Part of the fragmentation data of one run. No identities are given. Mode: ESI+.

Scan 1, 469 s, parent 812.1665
W (below 4%) | 124.9982 627.6090 628.5981 752.5881 789.6647
M (4-15%) | 185.0766 627.5812 652.5939 653.5988 752.5602
S (15-50%) | 626.5827 750.5770 751.5787 776.5861 777.5988 812.1548
Vs (above 50% of base peak) | 184.0737 787.6700 788.6700 809.6450 810.6498

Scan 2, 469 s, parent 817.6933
W (below 4%) | 187.0816 758.5676 759.6366 799.6773 813.6788
M (4-15%) | 185.0758 186.0782
S (15-50%) | 184.0733 759.5650
Vs (above 50% of base peak) | 817.6888

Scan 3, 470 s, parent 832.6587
W (below 4%) | 612.6020 630.6198 670.6326 803.1205
M (4-15%) | 184.0734
Vs (above 50% of base peak) | 774.6323 832.6566

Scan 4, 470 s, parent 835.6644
W (below 4%) | 832.9730
M (4-15%) | 652.5958
S (15-50%) | 776.5878
Vs (above 50% of base peak) | 835.6595

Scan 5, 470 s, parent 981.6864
M (4-15%) | 184.0736
S (15-50%) | 981.6908
Vs (above 50% of base peak) | 787.6637

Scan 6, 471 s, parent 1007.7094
M (4-15%) | 184.0736
S (15-50%) | 1007.7047
Vs (above 50% of base peak) | 813.6790

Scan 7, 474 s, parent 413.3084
W (below 4%) | 86.1029 118.9202 148.8923 180.9615 184.0717 195.0347 222.0111 236.2381 250.9869 250.9966 281.1891 404.8217
M (4-15%) | 240.0335 264.2659 311.0135 319.1882 353.0632
S (15-50%) | 162.9473 232.9840 293.0033 404.3067
Vs (above 50% of base peak) | 413.3121

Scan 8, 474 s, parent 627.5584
W (below 4%) | 195.0376 223.0659 327.2684 340.3047 341.3130 355.3120 438.0210 567.3010 592.5018 592.8804 610.5317
M (4-15%) | 592.5426
S (15-50%) | 59.0631
Vs (above 50% of base peak) | 627.5595

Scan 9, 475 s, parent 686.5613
W (below 4%) | 338.2185
M (4-15%) | 295.2427 313.2546 387.2864
S (15-50%) | 651.5391 669.5409
Vs (above 50% of base peak) | 339.2893 686.5670

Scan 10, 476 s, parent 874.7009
W (below 4%) | 815.5874
M (4-15%) | 815.6901
S (15-50%) | 184.0736
Vs (above 50% of base peak) | 816.6522

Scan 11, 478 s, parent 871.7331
M (4-15%) | 871.7343
S (15-50%) | 184.0738
Vs (above 50% of base peak) | 813.6813

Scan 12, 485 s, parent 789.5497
W (below 4%) | 116.9680 186.0788 771.6666 787.1407
M (4-15%) | 185.0761
S (15-50%) | 195.0360
Vs (above 50% of base peak) | 184.0734

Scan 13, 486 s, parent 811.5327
W (below 4%) | 185.0756 264.2675 265.2718 615.6310 630.6163 787.6470
M (4-15%) | 262.2532 263.2548 613.6118 628.5996 649.6282
S (15-50%) | 217.0180 631.6163 752.5891
Vs (above 50% of base peak) | 184.0733 617.5079 793.6674 811.5438

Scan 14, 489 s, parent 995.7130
M (4-15%) | 184.0736
S (15-50%) | 995.7012
Vs (above 50% of base peak) | 801.6794

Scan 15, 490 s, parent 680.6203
W (below 4%) | 339.2947 426.9971 603.0417
M (4-15%) | 60.0660 439.2007 495.2849 621.0377
S (15-50%) | 495.2608 551.3231 607.3892
Vs (above 50% of base peak) | 59.0635 663.4490

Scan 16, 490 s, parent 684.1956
W (below 4%) | 73.0484 147.0660 207.0315 225.0410 266.9993 281.0520 295.1027 324.9838 359.0263 400.9852 415.0355 445.1209 489.0530
M (4-15%) | 221.0843 355.0684
S (15-50%) | 341.0167 429.0869
Vs (above 50% of base peak) | 684.1968

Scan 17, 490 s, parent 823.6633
W (below 4%) | 821.0117
M (4-15%) | 640.5980
S (15-50%) | 764.5886
Vs (above 50% of base peak) | 823.6599

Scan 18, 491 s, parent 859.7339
S (15-50%) | 184.0732 859.7311
Vs (above 50% of base peak) | 801.6778

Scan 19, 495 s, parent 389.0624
M (4-15%) | 134.9786 389.0647
S (15-50%) | 116.9681 371.0531
Vs (above 50% of base peak) | 195.0364

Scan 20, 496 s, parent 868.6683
W (below 4%) | 749.6115 764.5677 808.6808 835.6729 837.6622 838.6457 838.6788
M (4-15%) | 184.0732
S (15-50%) | 810.5969
Vs (above 50% of base peak) | 868.6677

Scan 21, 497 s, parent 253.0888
W (below 4%) | 88.9375 114.9516 152.9888
M (4-15%) | 134.9779 253.0891
S (15-50%) | 59.0633
Vs (above 50% of base peak) | 116.9683 195.0362

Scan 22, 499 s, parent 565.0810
W (below 4%) | 116.9681 311.0035
M (4-15%) | 268.9449 329.0066 565.0876
S (15-50%) | 195.0368
Vs (above 50% of base peak) | 371.0528

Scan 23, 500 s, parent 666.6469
W (below 4%) | 151.1443 236.2325 264.2691 282.2775 300.2923 311.2951 318.2955 337.2720 339.2898 341.2938 407.3065 524.9733 590.5771 590.6019 631.6115 649.5560
M (4-15%) | 59.0628 369.3462 630.6061 631.5586 648.6285
Vs (above 50% of base peak) | 666.6379

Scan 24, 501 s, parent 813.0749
W (below 4%) | 124.9990 278.2862 602.6178 616.6419 809.6227
M (4-15%) | 282.2799 614.6158 614.6372 650.6376 750.5842 787.6428 788.6744 795.6857 809.6487 809.6769 810.5940 810.6362 810.6547
S (15-50%) | 264.2677 632.6321
Vs (above 50% of base peak) | 184.0730 794.6844

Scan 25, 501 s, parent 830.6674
M (4-15%) | 630.6364 634.6452 654.6250 771.4768 772.5630 787.5208 787.5689 821.7043 824.6568
S (15-50%) | 185.0758 632.6307 650.6333 668.6601 764.5787 772.5991 772.6299 778.6054 822.7148 823.6373
Vs (above 50% of base peak) | 184.0736 812.6851 823.6688

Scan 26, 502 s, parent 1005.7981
W (below 4%) | 184.0711 611.5300 702.5532 810.6214 811.6821 945.6029 970.7174
M (4-15%) | 280.2618 583.5007 646.6414 722.5013 748.5208 837.6791
S (15-50%) | 282.2780 308.2924 609.5180 811.6036 1005.7946
Vs (above 50% of base peak) | 988.7628

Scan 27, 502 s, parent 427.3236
W (below 4%) | 93.0753 118.9208 136.9449 180.9554 184.0720 222.0196 232.9957 240.0312 286.6898 295.2013 322.2199 376.3917 388.7975 406.3336 406.3490 412.3159 418.8196
M (4-15%) | 264.2689 308.2193
S (15-50%) | 162.9471 418.3208
Vs (above 50% of base peak) | 427.3281

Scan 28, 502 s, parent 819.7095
W (below 4%) | 187.0814 640.5922 654.6242 760.5753 764.5936 778.5969 778.6155 802.6831 816.7059 817.0955
M (4-15%) | 185.0755 186.0785 801.6855 815.6966
S (15-50%) | 184.0725 761.5820
Vs (above 50% of base peak) | 819.7065

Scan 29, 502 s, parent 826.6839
M (4-15%) | 654.6103 816.6974
S (15-50%) | 184.0732 778.6039
Vs (above 50% of base peak) | 815.6968

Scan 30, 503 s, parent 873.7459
M (4-15%) | 873.7501
S (15-50%) | 184.0736
Vs (above 50% of base peak) | 815.6961

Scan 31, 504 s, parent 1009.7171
M (4-15%) | 184.0731
S (15-50%) | 1009.7214
Vs (above 50% of base peak) | 815.6959

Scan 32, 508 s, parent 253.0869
W (below 4%) | 88.9375 114.9533 152.9897
M (4-15%) | 134.9798
S (15-50%) | 59.0636
Vs (above 50% of base peak) | 116.9685 195.0370

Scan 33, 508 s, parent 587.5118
W (below 4%) | 195.0302 393.2981 550.6663
M (4-15%) | 195.0420 264.2749 265.2727
S (15-50%) | 59.0639 550.6208 552.4987
Vs (above 50% of base peak) | 587.5120

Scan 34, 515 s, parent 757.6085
W (below 4%) | 281.0504 341.0174 355.0724 415.0315 429.0869 484.3723 503.1141 551.4990 552.4972 598.4938 642.5913 644.5906 672.5723 699.4880 740.6068 740.6375
M (4-15%) | 59.0626 184.0740 361.2722
S (15-50%) | 282.2760 740.5167
Vs (above 50% of base peak) | 757.6115

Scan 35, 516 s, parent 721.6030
W (below 4%) | 184.0734 236.2359 254.2478 321.2125 370.3518 404.3208 405.3304 451.2148 527.3046 574.5988 579.5390 586.5914 630.6260 648.6294 661.5115 703.5978
M (4-15%) | 264.2689 622.6116
S (15-50%) | 59.0630 580.5358 604.6006
Vs (above 50% of base peak) | 721.5981

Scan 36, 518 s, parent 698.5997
W (below 4%) | 135.1190 149.1353 161.1340 203.1784 215.1952 243.2101 273.2644 287.2698 370.3651 583.5304 680.5857 680.6133 680.6788
M (4-15%) | 295.2263 662.6413 663.5618 681.5894
Vs (above 50% of base peak) | 369.3516 698.6010

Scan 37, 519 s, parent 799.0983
W (below 4%) | 781.0705
M (4-15%) | 184.0728 587.0515
S (15-50%) | 59.0633 605.0718 799.1055
Vs (above 50% of base peak) | 217.0179 411.0441

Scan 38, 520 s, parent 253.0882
W (below 4%) | 88.9380 114.9529 152.9899
M (4-15%) | 134.9784 253.0889
S (15-50%) | 59.0638
Vs (above 50% of base peak) | 116.9687 195.0372

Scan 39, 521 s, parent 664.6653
W (below 4%) | 266.2845 280.2894 297.2995 365.3088 411.0515 440.2113 496.2711 552.3275 587.0464 606.6207 616.6245 628.6124 647.6595
M (4-15%) | 59.0629 278.2832 279.2877 628.6393 629.5370 647.5431
S (15-50%) | 646.6385
Vs (above 50% of base peak) | 664.6647

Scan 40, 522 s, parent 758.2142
W (below 4%) | 147.0663 166.0653 207.0337 221.0832 267.0004 295.1015 326.9660 359.0266 415.0176 613.8914
M (4-15%) | 341.0188 355.0725 415.0382 429.0881 503.1053
S (15-50%) | 184.0736 281.0504
Vs (above 50% of base peak) | 758.2155

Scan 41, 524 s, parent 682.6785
W (below 4%) | 58.9019 264.2690 497.2664 552.3212 619.5922 619.6296 637.6425 640.4968 647.5490 647.5778 665.4741
M (4-15%) | 553.3292 609.3892 624.6400 647.5991 665.4496
S (15-50%) | 59.0627
Vs (above 50% of base peak) | 682.6805

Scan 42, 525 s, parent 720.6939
W (below 4%) | 243.2144 253.2514 264.2668 335.2478 605.5605 644.6574 662.6541 685.5884 702.6628 703.5502 703.5797 703.6284
M (4-15%) | 59.0626 184.0747 369.3480 644.6225
S (15-50%) | 579.5328
Vs (above 50% of base peak) | 720.6932

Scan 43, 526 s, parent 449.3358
W (below 4%) | 255.0953 389.0103 419.8165
M (4-15%) | 116.9699 196.0410 254.0943
S (15-50%) | 195.0331 419.3364
Vs (above 50% of base peak) | 59.0626 449.3402

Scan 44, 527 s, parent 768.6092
W (below 4%) | 161.1328 261.2159 285.2426 337.2740 467.3650 467.3813 471.3522 495.4011 499.3736 523.3541 525.3824 525.4097 527.4059 547.4730 579.5276 627.5065 627.5544
M (4-15%) | 184.0724 473.3636 523.3737
S (15-50%) | 545.4520
Vs (above 50% of base peak) | 768.6023

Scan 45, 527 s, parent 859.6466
W (below 4%) | 184.0702 195.0369 564.4809 658.6292 737.4170 756.5316 760.5586 764.4910 774.5763 780.5405 824.5834 841.7297 856.9543
M (4-15%) | 59.0627 603.2816 697.6774 756.5598 776.5376 794.5547 801.6804 838.6755
Vs (above 50% of base peak) | 859.6473

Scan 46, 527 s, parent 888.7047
W (below 4%) | 397.3146 430.3660 658.5928 747.6535 828.6675 829.6133 853.7522
M (4-15%) | 59.0623 694.7151 705.6216 829.5718 830.6701 830.7067 880.7136
S (15-50%) | 195.0356 694.6785
Vs (above 50% of base peak) | 253.0882

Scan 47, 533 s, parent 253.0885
W (below 4%) | 88.9382 114.9530 152.9878
M (4-15%) | 134.9790 253.0893
S (15-50%) | 59.0633
Vs (above 50% of base peak) | 116.9687 195.0366

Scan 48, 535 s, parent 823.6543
W (below 4%) | 59.0628 184.0724 524.3773 525.3956 599.4973 600.4940 617.4301 763.5550 763.6191 764.6290 764.6599 806.6841
M (4-15%) | 640.5950 764.5846
Vs (above 50% of base peak) | 823.6552

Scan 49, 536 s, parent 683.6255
M (4-15%) | 258.2211 265.2616 266.2659 339.2780 385.3416 409.3207 411.3437 412.3529 550.4917 577.5231 623.3145 647.6467 647.6689 666.4626
S (15-50%) | 59.0626 383.3119 384.3148 386.3522 409.3359 665.6628
Vs (above 50% of base peak) | 410.3305 578.5226

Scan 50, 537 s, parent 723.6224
W (below 4%) | 195.0394 264.2760 265.2639 335.2141 370.3672 474.9397 495.4418 580.3649 608.5425 608.5756 650.6608 663.4856 664.4711 706.4573 706.5417
M (4-15%) | 323.2325 632.6263 663.5098
S (15-50%) | 59.0621 706.4957
Vs (above 50% of base peak) | 723.6175

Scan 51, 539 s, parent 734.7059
M (4-15%) | 59.0635 369.3502 435.3438 439.3770 489.3904 491.4059 519.4423 545.4537 547.4578 547.4760 549.4714 550.4862 601.5158 635.6392 658.6465 699.6028
S (15-50%) | 184.0723 437.3612 463.3796 551.4945 573.4880
Vs (above 50% of base peak) | 734.7059

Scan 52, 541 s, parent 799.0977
W (below 4%) | 781.0923
M (4-15%) | 393.0354 587.0681 799.1035
S (15-50%) | 605.0724
Vs (above 50% of base peak) | 217.0176 411.0456

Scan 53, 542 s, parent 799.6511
W (below 4%) | 218.0125 393.0440 412.0352 412.0558 495.3521 575.4778 576.4838 593.4467 605.0759 606.0756 695.6130 700.5945 739.4571 782.5889 797.0244
M (4-15%) | 59.0632 184.0724 217.0179 411.0428
Vs (above 50% of base peak) | 799.6559

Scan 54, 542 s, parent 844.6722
W (below 4%) | 116.9682 161.1290 185.0744 499.3727 514.3532 573.3734 621.4880 632.6323 659.5991 674.6357 784.5933 825.6015 826.7069
M (4-15%) | 184.0728 786.5926
S (15-50%) | 195.0358
Vs (above 50% of base peak) | 844.6740

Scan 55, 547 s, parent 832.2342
W (below 4%) | 184.0737 221.0834 266.9973 295.0995 341.0170 400.9808 415.0320 499.3843 503.0892 503.1068 525.3925 573.4799 577.1269 600.4952 609.4935 649.5013 773.5052 815.1962
M (4-15%) | 281.0502 429.0889
S (15-50%) | 355.0684
Vs (above 50% of base peak) | 832.2289

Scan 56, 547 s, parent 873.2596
W (below 4%) | 161.1300 185.0791 195.0348 575.3988 576.3996 578.5254 649.5121 650.5118 650.5381 814.6079 814.6401 814.6885 815.6058 815.6865 815.6992 856.7069
M (4-15%) | 59.0636 184.0719
Vs (above 50% of base peak) | 873.2558

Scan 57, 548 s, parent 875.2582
W (below 4%) | 97.0786 161.1273 184.0720 185.0777 195.0363 253.0901 411.0334 575.4969 603.4798 615.4847 687.6416 790.5924 797.0720 815.6314 816.6891 822.5364 857.0085 858.6227 872.4326
M (4-15%) | 59.0629
Vs (above 50% of base peak) | 875.2625

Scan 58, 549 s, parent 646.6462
W (below 4%) | 217.0144 252.2675 259.0652 266.2840 282.2778 291.1118 292.2972 296.2915 368.3763 368.3930 369.3698 370.3591 453.1135 616.6287
M (4-15%) | 278.2827 628.6327
S (15-50%) | 264.2682
Vs (above 50% of base peak) | 646.6429

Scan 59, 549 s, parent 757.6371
W (below 4%) | 179.1135 574.4935 675.6100 699.4637 739.5719
M (4-15%) | 59.0636 184.0722 550.4932 672.6348 722.5585
Vs (above 50% of base peak) | 757.6364

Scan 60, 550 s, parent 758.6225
W (below 4%) | 473.3532 741.5900
M (4-15%) | 161.1322 485.3607 499.3740 513.3922
S (15-50%) | 487.3743 575.4996
Vs (above 50% of base peak) | 184.0732 535.4670

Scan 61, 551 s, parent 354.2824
W (below 4%) | 55.0597 89.0596 107.9713 119.0701 148.8853 293.9977 294.1768 337.2624
M (4-15%) | 57.0743 83.0843 163.1324 195.0394 232.9859 251.9966 273.2570 292.9960 337.2196
S (15-50%) | 59.0530 87.0464 233.9903
Vs (above 50% of base peak) | 103.0772 175.1375

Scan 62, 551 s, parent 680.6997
W (below 4%) | 259.2552 370.3481 407.3550 427.0009 439.2088 565.5151 622.6359 622.6672 645.5455 662.5768
M (4-15%) | 59.0629 367.3333 369.3490 383.3283 495.2600 551.3306 621.0307 645.5817 662.6713
S (15-50%) | 607.3874 663.4518
Vs (above 50% of base peak) | 680.6980

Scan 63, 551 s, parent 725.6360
W (below 4%) | 195.0345 253.0941 264.2638 370.3631 542.4821 621.0421 646.6526 649.6673 666.4633 666.4770 666.4948 707.6898
S (15-50%) | 59.0635
Vs (above 50% of base peak) | 725.6371

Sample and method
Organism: Homo sapiens
Method: positive mode QTOF
Material: fasted plasma
Clinical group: healthy control
Study: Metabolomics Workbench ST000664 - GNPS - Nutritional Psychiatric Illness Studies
